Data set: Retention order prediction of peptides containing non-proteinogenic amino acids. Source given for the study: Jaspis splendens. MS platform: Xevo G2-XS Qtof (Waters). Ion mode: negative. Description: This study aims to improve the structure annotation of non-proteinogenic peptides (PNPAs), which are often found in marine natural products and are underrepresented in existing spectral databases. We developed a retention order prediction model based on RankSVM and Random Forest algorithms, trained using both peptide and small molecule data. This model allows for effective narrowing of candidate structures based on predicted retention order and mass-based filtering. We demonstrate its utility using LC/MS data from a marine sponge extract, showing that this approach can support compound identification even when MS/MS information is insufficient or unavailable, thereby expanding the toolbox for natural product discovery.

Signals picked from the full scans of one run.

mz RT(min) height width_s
301.884 3.71 4.7e2 2
301.886 3.71 5.8e2 1
163.001 3.71 3.7e2 1
303.887 3.71 4.3e2 1
116.929 3.71 4.1e2 3
231.065 3.71 3.9e2 1
190.016 3.71 2.6e2 1
321.944 3.71 5.0e2 1
405.968 3.71 6.9e2 1
817.947 3.71 2.6e2 0
408.987 3.72 5.8e2 0
149.028 3.72 3.5e2 2
321.940 3.72 4.5e2 1
417.082 3.72 4.3e2 1
301.891 3.72 4.0e2 2
163.005 3.72 6.3e2 3
232.953 3.73 3.1e2 2
255.029 3.73 3.5e2 2
179.028 3.73 5.8e2 1
163.002 3.73 5.6e2 1
547.979 3.74 5.1e2 1
463.089 3.74 4.2e2 1
299.020 3.74 3.8e2 1
318.041 3.74 6.5e2 1
178.997 3.74 2.9e2 1
193.010 3.75 2.8e2 1
483.098 3.75 5.2e2 1
496.126 3.75 5.2e2 1
577.129 3.76 5.8e2 1
235.927 3.76 2.9e2 0
496.126 3.77 2.8e2 1
483.085 3.77 3.8e2 1
496.110 3.77 2.7e2 1
579.153 3.77 2.6e2 1
395.066 3.78 4.9e2 1
877.319 3.78 3.2e2 0
483.096 3.78 5.9e2 2
484.096 3.79 2.8e2 1
495.122 3.80 4.9e2 1
145.932 3.80 2.8e2 1
